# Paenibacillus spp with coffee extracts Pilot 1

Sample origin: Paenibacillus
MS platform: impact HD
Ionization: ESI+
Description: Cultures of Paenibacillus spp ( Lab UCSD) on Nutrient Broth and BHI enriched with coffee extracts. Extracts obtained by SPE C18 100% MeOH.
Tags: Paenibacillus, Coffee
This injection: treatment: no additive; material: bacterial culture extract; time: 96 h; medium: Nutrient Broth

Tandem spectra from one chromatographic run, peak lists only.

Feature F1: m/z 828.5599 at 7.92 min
LARGE (15-100%) at m/z 828.559; 825.819; 826.072; 826.322; 811.309; 811.560; 825.567; 811.814; 811.060; 826.573.
SMALL (0-15%) at m/z 812.062; 826.823; 779.859; 804.540; 799.204; 779.530; 780.195; 764.848; 765.517; 648.436; 762.258; 787.769; 799.538; 799.874; 804.875; 648.106; 765.190; 824.789; 99.043; 775.197; 685.430; 798.873; 812.309; 826.204; 667.788; 774.852.

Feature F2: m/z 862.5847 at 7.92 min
LARGE (15-100%) at m/z 862.583.
SMALL (0-15%) at m/z 859.095; 813.881; 814.219; 813.548; 825.823; 780.560; 781.562; 157.092; 826.072; 859.597; 826.316; 804.538; 822.314; 811.559; 858.833; 833.904; 779.856; 814.552; 843.235; 825.567; 858.595; 99.043; 814.896; 822.058; 799.538; 822.555; 847.569; 833.220; 835.579; 206.115; 847.826; 799.882; 780.186; 826.564.

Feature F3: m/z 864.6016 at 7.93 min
LARGE (15-100%) at m/z 864.601; 862.584; 862.919; 862.251.
SMALL (0-15%) at m/z 813.549; 813.884; 826.070; 835.583; 825.822; 826.323; 157.093; 814.222; 847.578; 836.084; 825.569; 847.912; 780.562; 811.310; 822.318; 811.058; 781.566; 826.576; 814.553; 648.105; 779.858; 833.896; 843.567; 843.243; 814.881; 848.585; 822.822; 811.818.

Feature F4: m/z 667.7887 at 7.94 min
LARGE (15-100%) at m/z 667.789; 648.107; 648.441.
SMALL (0-15%) at m/z 648.775; 649.109; 519.257; 649.442; 665.355; 647.766; 666.105; 664.436; 647.430; 447.287.

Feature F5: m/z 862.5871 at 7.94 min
LARGE (15-100%) at m/z 862.586.
SMALL (0-15%) at m/z 859.101; 813.888; 813.550; 157.092; 859.601; 825.820; 859.342; 814.214; 858.842; 780.567; 858.597; 826.075; 825.567; 822.315; 833.563; 798.876; 799.213; 814.553; 826.325; 804.537; 822.574; 833.228; 206.117; 860.099; 648.106; 779.860; 811.815; 804.871; 804.208; 799.543; 811.567; 780.198; 837.571; 811.312; 840.327.

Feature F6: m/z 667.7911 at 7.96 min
LARGE (15-100%) at m/z 667.791; 648.109; 648.442.
SMALL (0-15%) at m/z 648.778; 649.110; 519.259; 649.446; 665.358; 647.769; 664.192; 254.967; 186.970.

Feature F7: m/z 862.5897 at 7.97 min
LARGE (15-100%) at m/z 862.589; 859.102.
SMALL (0-15%) at m/z 814.225; 157.094; 813.886; 813.559; 825.830; 799.213; 859.601; 826.081; 804.540; 833.566; 825.574; 826.322; 648.444; 804.879; 858.600; 804.218; 822.320; 833.243; 799.558; 799.882; 832.901; 215.142; 859.337; 814.551; 811.316; 811.574; 858.850; 779.536; 794.577; 780.567; 822.823; 822.573; 826.581; 847.583.

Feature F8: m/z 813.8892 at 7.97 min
LARGE (15-100%) at m/z 811.565; 811.314; 811.816; 813.888; 811.064; 812.067; 812.317.
SMALL (0-15%) at m/z 648.441; 760.512; 796.800; 790.206; 789.533; 796.546; 648.107; 797.051.

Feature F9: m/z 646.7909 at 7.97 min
LARGE (15-100%) at m/z 643.434; 643.769; 331.197; 438.279; 467.307; 447.290; 621.414; 505.331; 389.245; 233.153; 117.058; 186.096; 603.409; 438.781; 644.102; 157.073; 380.236; 525.854; 409.259; 175.108; 186.974; 608.426.

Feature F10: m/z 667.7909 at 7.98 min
LARGE (15-100%) at m/z 667.790; 648.108; 648.443.
SMALL (0-15%) at m/z 648.778; 649.110; 519.259; 665.355; 649.448; 268.979; 186.968; 117.056; 647.436; 175.106; 389.243; 467.307; 409.253; 666.114.

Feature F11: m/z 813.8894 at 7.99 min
LARGE (15-100%) at m/z 811.315; 811.565; 813.890; 811.816; 811.064; 812.067; 812.321.
SMALL (0-15%) at m/z 789.525; 789.868; 796.802; 760.187; 784.537; 760.516; 765.190.

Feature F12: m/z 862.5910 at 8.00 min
LARGE (15-100%) at m/z 862.589; 859.102; 157.093.
SMALL (0-15%) at m/z 825.823; 859.603; 799.214; 813.551; 814.224; 799.553; 826.082; 813.889; 858.604; 794.585; 833.239; 798.879; 811.313; 814.550; 833.568; 832.899; 859.353; 840.348; 795.586; 833.908; 826.328; 825.567; 804.548; 799.877; 667.459; 804.207; 860.100; 858.849; 822.821; 811.061; 804.880.

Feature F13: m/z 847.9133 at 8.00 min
LARGE (15-100%) at m/z 847.912; 811.312.
SMALL (0-15%) at m/z 685.442; 811.565; 799.213; 825.823; 811.061; 686.446; 811.814; 799.548; 825.577; 789.533; 812.069; 826.334; 789.881; 798.886; 826.076; 818.894; 828.564; 794.203; 794.538; 828.902; 826.577; 765.521; 790.206; 799.886; 844.578; 667.785; 648.106; 823.552; 186.968; 828.235; 784.531; 844.881; 784.870; 818.231.

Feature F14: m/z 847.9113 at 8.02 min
LARGE (15-100%) at m/z 847.910; 811.314; 685.440; 811.566.
SMALL (0-15%) at m/z 825.823; 811.813; 811.065; 826.077; 686.440; 825.561; 812.066; 799.214; 798.876; 789.529; 828.232; 826.323; 789.862; 818.567; 794.875; 667.786; 790.205; 784.876; 826.575; 844.576; 828.898; 794.205; 799.546; 648.105; 828.565; 844.219; 794.543; 784.531; 186.971; 818.222; 668.132; 799.882.

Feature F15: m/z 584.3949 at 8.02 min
LARGE (15-100%) at m/z 584.394; 519.257.
SMALL (0-15%) at m/z 186.971; 520.263; 254.967; 268.981; 172.950; 104.956; 166.985; 99.042; 90.936; 196.972; 581.278; 176.038; 581.425; 228.958; 334.870.

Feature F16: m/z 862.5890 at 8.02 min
LARGE (15-100%) at m/z 862.585; 859.101; 799.214; 794.576.
SMALL (0-15%) at m/z 813.888; 859.601; 826.079; 825.820; 157.095; 833.564; 813.555; 799.547; 832.898; 822.318; 814.217; 833.235; 858.843; 798.878; 825.575; 858.602; 795.589; 833.897; 804.543; 860.115; 826.326; 811.316; 206.116; 811.561; 811.053; 215.142; 804.212; 859.346; 822.824; 822.070; 822.565; 824.296.

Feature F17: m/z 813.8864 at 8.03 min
LARGE (15-100%) at m/z 811.314; 811.564; 811.815; 811.061; 813.887; 812.065.
SMALL (0-15%) at m/z 812.317; 760.512; 760.174; 765.188; 764.858; 667.786.

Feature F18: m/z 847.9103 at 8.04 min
LARGE (15-100%) at m/z 847.910; 811.310; 685.438.
SMALL (0-15%) at m/z 811.565; 811.815; 825.820; 811.060; 826.071; 799.540; 826.326; 799.211; 798.881; 789.539; 790.198; 686.443; 812.064; 789.862; 794.203; 802.529; 823.552; 818.892; 828.557; 812.313; 824.548; 825.573; 826.585; 794.547; 823.895; 844.573; 819.222; 818.553; 826.837; 836.833; 799.885; 819.568; 844.861.

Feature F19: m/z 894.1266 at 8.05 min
LARGE (15-100%) at m/z 894.124; 864.599; 865.105.
SMALL (0-15%) at m/z 833.230; 833.569; 865.604; 832.900; 847.912; 833.903; 847.575; 848.245; 866.112; 867.588; 862.913; 811.558; 834.230; 813.891; 868.250; 848.584; 892.616; 811.818; 891.612; 813.556; 157.094; 847.842; 811.062; 668.125; 891.931; 867.930; 811.307; 873.602; 838.230; 863.255; 834.567; 859.101; 667.789.

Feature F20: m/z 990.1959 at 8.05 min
LARGE (15-100%) at m/z 990.194.
SMALL (0-15%) at m/z 988.684; 961.172; 960.665; 930.633; 930.965; 930.299; 864.604; 931.294; 961.666; 865.107; 865.605; 964.655; 911.624; 964.323; 931.637; 881.597; 911.285; 866.103; 882.276; 847.911; 964.994; 944.963; 881.932; 909.639; 945.637; 175.108; 882.595; 953.670; 862.927; 895.122; 117.059; 862.235; 894.620; 848.238; 911.954.

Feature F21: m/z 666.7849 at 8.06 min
LARGE (15-100%) at m/z 666.782; 648.106; 648.442; 648.775.
SMALL (0-15%) at m/z 649.110; 519.260; 663.450; 663.111; 409.258; 663.940; 467.298; 447.287; 186.971; 175.106; 664.440; 389.245; 117.056; 438.285; 563.376; 663.688; 585.449; 496.325; 663.781.

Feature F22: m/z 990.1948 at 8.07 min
LARGE (15-100%) at m/z 990.193.
SMALL (0-15%) at m/z 988.681; 930.634; 930.963; 960.670; 961.173; 930.297; 931.295; 865.103; 961.671; 864.599; 931.631; 865.600; 964.988; 964.658; 896.614; 964.313; 881.597; 945.308; 882.267; 881.920; 895.631; 945.629; 945.977; 175.104; 931.976; 894.628; 847.908; 115.039; 186.097; 737.502; 911.619; 935.306; 866.106; 916.295; 953.156.

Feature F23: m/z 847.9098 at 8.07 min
LARGE (15-100%) at m/z 847.909; 811.314; 685.437.
SMALL (0-15%) at m/z 811.560; 811.064; 811.813; 686.440; 799.208; 826.075; 798.877; 799.552; 825.822; 818.887; 825.570; 789.528; 823.891; 667.783; 802.783; 826.576; 826.331; 826.815; 794.198; 812.071; 790.204; 668.465; 799.874; 794.537; 798.775; 823.560; 812.322; 844.564; 828.051; 802.533; 802.039; 687.449; 818.559.

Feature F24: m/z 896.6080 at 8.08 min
LARGE (15-100%) at m/z 894.124; 893.623; 894.626; 896.610; 865.103; 864.601.
SMALL (0-15%) at m/z 865.604; 833.570; 847.912; 847.579; 848.247; 833.234; 832.899; 866.102; 811.310; 867.252.

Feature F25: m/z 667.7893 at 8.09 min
LARGE (15-100%) at m/z 667.789.
SMALL (0-15%) at m/z 648.109; 648.442; 447.288; 519.260; 233.152; 648.777.

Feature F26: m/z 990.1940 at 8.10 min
LARGE (15-100%) at m/z 990.194.
SMALL (0-15%) at m/z 988.683; 930.627; 930.969; 930.298; 931.301; 961.168; 960.671; 931.634; 964.319; 881.606; 882.270; 847.910; 865.605; 881.933; 864.604; 865.104; 961.680; 965.003; 867.591; 964.661; 897.277; 945.303; 157.074; 910.130; 894.621; 909.638; 915.952; 667.793; 847.576; 911.293; 848.233; 832.897; 862.924; 962.165; 916.638.

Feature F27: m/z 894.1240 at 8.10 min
LARGE (15-100%) at m/z 894.124.
SMALL (0-15%) at m/z 833.237; 864.601; 833.566; 865.109; 832.900; 833.902; 847.905; 867.592; 867.928; 865.608; 847.583; 867.259; 848.242; 157.092; 811.306; 848.585; 811.563; 866.931; 834.234; 811.817; 866.113; 811.065; 848.912; 891.595; 667.786; 206.115; 847.835; 862.579; 814.223; 667.454; 826.087; 862.927; 254.962; 868.263; 892.600.

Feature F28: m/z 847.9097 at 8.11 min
LARGE (15-100%) at m/z 847.907; 811.564; 811.310; 685.438.
SMALL (0-15%) at m/z 811.060; 811.812; 825.824; 686.446; 826.072; 799.212; 812.061; 667.786; 799.544; 818.887; 826.325; 802.283; 818.556; 844.544; 826.575; 798.886; 802.540; 794.541; 186.971; 784.866; 818.222; 785.207; 794.195; 789.535; 819.215; 687.464; 667.461; 789.205; 843.902; 784.208; 766.022; 823.553.

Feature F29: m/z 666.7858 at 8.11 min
LARGE (15-100%) at m/z 666.782; 648.439.
SMALL (0-15%) at m/z 648.104; 389.240; 519.254; 409.260; 117.057; 447.285; 175.106; 157.073; 380.234; 496.323; 467.306; 313.184; 268.984; 331.197; 233.154; 585.447; 663.450; 215.119; 663.691; 438.281.

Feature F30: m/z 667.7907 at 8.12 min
LARGE (15-100%) at m/z 667.790.
SMALL (0-15%) at m/z 648.441; 175.106; 389.242; 648.106; 519.259.

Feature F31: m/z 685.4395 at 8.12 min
LARGE (15-100%) at m/z 685.439; 682.465; 667.456; 682.131; 667.790; 682.799.
SMALL (0-15%) at m/z 668.124; 683.134; 683.468; 668.458; 667.119; 681.786; 186.970; 666.783; 519.261; 681.958; 682.204; 176.039; 104.955; 520.264; 683.796; 668.798.

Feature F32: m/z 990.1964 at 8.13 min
LARGE (15-100%) at m/z 990.195.
SMALL (0-15%) at m/z 930.632; 988.683; 931.300; 930.297; 930.966; 964.996; 964.662; 931.637; 961.168; 882.274; 881.936; 881.607; 960.673; 894.628; 186.099; 867.264; 117.057; 893.635; 964.323; 667.453; 894.116; 916.293; 945.637; 934.965; 867.932; 896.611; 961.682; 667.796; 909.641; 910.136; 882.596; 915.624; 865.108; 932.282; 215.124.

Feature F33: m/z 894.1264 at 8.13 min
LARGE (15-100%) at m/z 894.125.
SMALL (0-15%) at m/z 832.900; 833.236; 833.571; 833.901; 867.595; 864.600; 865.106; 867.925; 867.251; 811.566; 847.908; 847.584; 868.262; 865.613; 811.310; 834.234; 157.095; 848.241; 866.922; 812.061; 838.912; 848.583; 891.932; 811.816; 667.790; 667.450; 826.077; 859.102; 215.144; 848.338; 798.877; 826.329; 868.582; 847.830; 853.585.

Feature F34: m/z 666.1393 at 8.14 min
LARGE (15-100%) at m/z 663.438; 662.787; 648.439; 496.327; 409.263; 663.125; 438.280; 447.288; 467.304; 186.971; 117.056; 648.112; 519.262; 313.186; 621.416; 389.241; 505.332; 175.106; 186.100; 525.852; 563.377; 268.980; 467.808; 496.827.

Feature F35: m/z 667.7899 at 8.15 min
LARGE (15-100%) at m/z 667.789.
SMALL (0-15%) at m/z 519.257; 117.057; 389.242; 175.107; 505.330.

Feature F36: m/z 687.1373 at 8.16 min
LARGE (15-100%) at m/z 685.438; 687.136; 667.455; 667.788.
SMALL (0-15%) at m/z 668.122; 668.458.

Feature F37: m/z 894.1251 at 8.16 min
LARGE (15-100%) at m/z 894.124.
SMALL (0-15%) at m/z 833.235; 833.569; 832.901; 867.592; 833.904; 867.927; 867.259; 868.256; 811.309; 866.927; 848.585; 847.576; 667.790; 847.909; 811.561; 864.599; 848.240; 838.574; 834.235; 687.139; 686.810; 157.093; 848.090; 847.835; 818.565; 891.924; 865.098; 838.243; 838.911; 811.822; 798.872; 812.065; 811.062; 892.260; 825.825.

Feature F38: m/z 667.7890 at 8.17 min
LARGE (15-100%) at m/z 667.789.
SMALL (0-15%) at m/z 389.242; 175.106; 519.256; 447.286; 438.279.

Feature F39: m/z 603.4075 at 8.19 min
LARGE (15-100%) at m/z 603.407; 519.256.
SMALL (0-15%) at m/z 520.260; 186.970; 601.560; 601.525; 157.094; 104.955; 254.965; 268.983; 600.083; 600.419; 521.268; 266.879; 589.389; 172.954.

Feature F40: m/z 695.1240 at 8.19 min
LARGE (15-100%) at m/z 667.788; 667.454; 668.125; 668.456; 668.792.
SMALL (0-15%) at m/z 692.712; 692.461; 692.963; 693.213; 669.126; 692.135.
